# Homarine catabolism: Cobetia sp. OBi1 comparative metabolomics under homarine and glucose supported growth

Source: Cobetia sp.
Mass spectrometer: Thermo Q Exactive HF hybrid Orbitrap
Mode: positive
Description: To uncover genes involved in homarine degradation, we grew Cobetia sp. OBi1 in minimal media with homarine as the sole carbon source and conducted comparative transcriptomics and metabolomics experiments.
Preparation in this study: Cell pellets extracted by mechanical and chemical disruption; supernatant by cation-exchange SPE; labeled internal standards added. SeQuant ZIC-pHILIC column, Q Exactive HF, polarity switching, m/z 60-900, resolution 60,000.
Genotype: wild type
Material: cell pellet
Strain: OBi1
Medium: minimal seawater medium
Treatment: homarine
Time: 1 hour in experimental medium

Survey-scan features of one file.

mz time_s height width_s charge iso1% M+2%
159.597 660 1.4e5 10 - - -
84.064 661 3.6e5 71 - - -
313.051 661 1.9e5 10 1 13 -
110.072 661 1.2e5 71 - - -
159.076 662 1.5e8 13 1 7 1
113.071 662 1.6e6 13 - - -
160.074 662 1.1e6 12 1 6 -
111.069 662 5.2e5 21 1 7 -
237.054 662 1.1e5 10 - - -
129.066 663 1.1e6 14 - - -
217.130 663 5.4e5 13 1 10 -
96.045 663 1.1e5 18 - - -
64.017 664 5.4e5 19 - - -
181.059 664 3.1e5 11 - - -
234.077 667 1.1e5 33 - - -
348.071 668 5.0e5 16 1 12 -
105.043 668 2.6e5 29 - - -
431.033 668 1.3e5 17 1 20 -
353.056 669 7.9e5 15 1 11 -
111.069 669 5.3e5 21 - - -
377.056 669 1.1e5 20 - - -
664.117 670 7.5e5 14 1 27 7
355.074 672 2.8e5 22 1 11 9
106.050 674 3.5e5 11 1 3 -
146.093 682 3.5e5 14 - - -
260.027 682 1.3e5 12 - - -
138.055 684 1.3e7 3 1 7 -
216.063 684 3.4e6 12 1 6 1
238.045 684 9.3e5 12 1 5 2
161.092 684 7.2e5 4 1 6 -
143.082 684 6.9e5 4 - - -
147.100 684 5.7e5 48 - - -
162.076 684 5.3e5 4 - - -
196.108 684 4.5e5 4 - - -
164.126 684 1.9e5 41 - - -
141.074 684 1.7e5 3 - - -
431.120 684 1.5e5 9 1 14 -
294.041 684 1.5e5 12 - - -
195.003 684 1.2e5 12 - - -
453.102 684 1.2e5 9 1 20 -
198.053 685 1.1e5 12 - - -
90.056 687 8.0e5 12 1 3 -
76.040 689 2.7e5 15 - - -
148.106 690 7.2e6 49 1 11 1
171.077 690 9.3e5 13 1 8 -
175.108 690 5.5e5 12 1 9 -
219.098 690 5.2e5 21 1 11 -
226.038 690 2.5e5 17 1 5 4
158.081 690 1.8e5 12 - - -
295.114 690 1.8e5 11 1 15 -
170.043 690 1.5e5 15 1 8 -
149.058 690 1.4e5 12 - - -
148.060 691 4.2e7 14 1 6 1
130.050 691 8.7e6 13 1 5 1
84.045 691 5.3e6 13 1 5 -
165.133 691 2.3e6 46 - - -
102.055 691 2.0e6 13 1 4 -
85.029 691 1.0e5 12 - - -
87.045 692 2.6e5 13 1 5 -
104.071 693 2.7e6 19 1 4 1
502.218 693 4.8e5 10 1 6 4
86.061 694 3.5e5 14 - - -
376.143 694 3.1e5 15 - - -
371.187 694 1.2e5 14 - - -
377.146 695 2.5e6 15 1 1 2
372.191 695 7.9e5 14 - - -
298.053 695 7.7e5 17 1 9 10
393.120 695 2.2e5 15 - - -
320.035 696 2.6e5 19 1 9 9
166.136 696 2.2e5 44 - - -
192.025 696 2.1e5 22 - - -
111.069 698 3.0e5 4 - - -
245.114 699 1.1e5 16 1 10 -
241.080 700 1.2e5 23 1 11 -
111.069 702 2.6e5 24 - - -
162.076 704 2.4e5 12 1 6 -
134.045 708 7.9e5 11 1 5 -
178.009 708 1.3e5 10 - - -
176.103 709 2.0e5 12 1 7 -
188.056 712 2.0e5 11 1 8 -
210.038 713 4.8e5 9 1 7 -
160.061 713 1.1e5 12 - - -
335.064 714 9.4e4 16 1 13 -
270.101 715 8.3e5 14 1 10 4
292.083 715 2.7e5 13 1 10 5
241.031 715 2.0e5 13 - - -
367.095 720 9.0e5 179 - - -
173.021 722 1.2e5 12 - - -
399.145 725 1.8e5 19 1 20 -
247.129 727 1.7e5 11 1 13 -
167.023 729 1.6e5 10 - - -
138.055 731 2.1e6 5 1 7 -
318.060 731 2.1e5 12 1 8 -
340.042 731 9.3e4 11 1 8 -
347.025 732 9.1e4 13 - - -
325.044 734 2.8e5 13 1 9 -
173.031 735 3.7e5 12 1 3 5
127.025 735 9.6e4 12 - - -
190.993 739 1.2e5 12 - - -
377.146 742 7.4e5 15 - - -
372.191 742 2.1e5 15 - - -
376.143 742 1.0e5 15 - - -
138.055 745 1.4e6 6 1 7 -
123.041 754 2.0e5 136 - - -
433.023 760 2.0e5 17 1 11 -
428.037 760 1.3e5 17 1 12 -
283.019 767 1.5e5 14 1 8 -
109.029 769 9.1e4 12 1 8 -
484.117 775 2.8e5 16 1 19 9
506.100 775 9.9e4 15 1 16 10
248.124 780 1.2e5 14 1 11 -
139.018 784 2.6e5 170 - - -
584.090 790 2.1e5 12 1 20 5
246.182 791 3.9e5 26 1 12 -
164.067 793 3.1e5 179 - - -
128.954 794 3.4e5 79 - - -
369.051 805 2.8e5 15 1 12 2
277.103 811 6.0e5 11 1 11 2
299.085 811 1.3e5 12 1 11 -
138.055 819 1.1e6 6 1 7 -
62.061 824 8.8e5 30 - - -
164.921 826 1.0e5 6 - - -
142.939 827 2.0e5 6 - - -
262.888 827 9.4e4 4 - - -
215.081 829 1.2e5 4 - - -
162.009 831 9.6e4 278 - - -
233.915 832 1.1e5 193 - - -
252.977 833 2.0e5 19 - - -
265.004 833 1.1e5 135 - - -
367.971 833 9.1e4 17 - - -
60.045 835 4.4e5 18 - - -
60.064 835 4.3e5 15 1 3 -
232.991 835 1.3e5 11 - - -
60.058 835 1.2e5 14 - - -
133.028 836 1.4e7 13 1 0 5
248.022 836 9.9e6 13 1 0 9
363.016 836 3.5e6 11 - - -
593.004 836 3.3e6 11 1 7 23
478.010 836 2.7e6 11 1 5 18
707.998 836 2.2e6 11 1 10 28
230.995 836 1.5e6 12 - - -
822.992 836 6.5e5 11 1 20 33
365.011 836 4.4e5 11 - - -
575.977 836 2.2e5 10 1 6 22
249.020 836 1.9e5 12 - - -
460.983 836 1.5e5 10 - - -
765.495 836 1.1e5 9 1 53 -
364.014 836 1.0e5 12 - - -
138.055 837 1.1e6 16 - - -
411.989 840 1.0e5 35 1 10 -
137.983 841 2.0e5 22 - - -
215.081 855 1.2e5 13 - - -
262.888 864 1.1e5 21 - - -
142.939 865 2.4e5 41 - - -
164.921 870 1.2e5 63 - - -
104.071 871 4.9e5 464 - - -
367.095 876 9.3e5 165 - - -
143.082 876 1.3e5 16 - - -
138.055 882 3.4e6 12 1 7 -
112.062 900 1.2e5 17 - - -
138.055 905 6.0e6 4 1 7 -
196.108 905 2.6e5 3 - - -
143.082 905 2.2e5 4 - - -
161.092 905 1.2e5 11 - - -
162.076 905 1.1e5 4 - - -
196.108 913 2.5e5 4 - - -
143.082 913 1.9e5 4 - - -
232.166 924 5.7e5 21 1 11 -
138.055 931 1.5e7 5 1 8 -
196.108 931 8.3e5 4 1 10 -
143.082 931 5.7e5 5 1 7 -
94.066 931 5.2e5 6 1 6 -
60.065 931 3.4e5 4 - - -
162.076 931 3.1e5 5 1 5 -
161.092 931 2.9e5 6 1 6 -
159.077 931 2.3e5 5 1 6 -
141.074 931 1.8e5 5 - - -
181.011 931 1.1e5 4 - - -
60.058 931 9.7e4 4 - - -
144.066 931 9.1e4 7 - - -
269.125 935 1.3e5 73 - - -
204.135 943 9.2e5 21 1 8 -
226.116 943 1.9e5 22 - - -
138.055 958 2.3e7 4 1 8 -
196.108 958 1.5e6 4 1 10 -
143.082 958 9.1e5 4 1 6 -
94.066 958 7.6e5 4 1 7 -
118.066 958 5.7e5 84 - - -
161.092 958 4.9e5 4 - - -
162.076 958 4.0e5 5 - - -
159.077 958 3.3e5 4 - - -
141.074 958 3.2e5 4 - - -
73.077 958 1.8e5 8 - - -
181.011 958 1.6e5 4 - - -
112.062 958 1.5e5 12 - - -
98.072 958 1.4e5 6 - - -
148.061 958 1.2e5 5 - - -
96.045 958 1.2e5 6 - - -
144.066 958 1.2e5 5 - - -
75.100 958 1.1e5 656 - - -
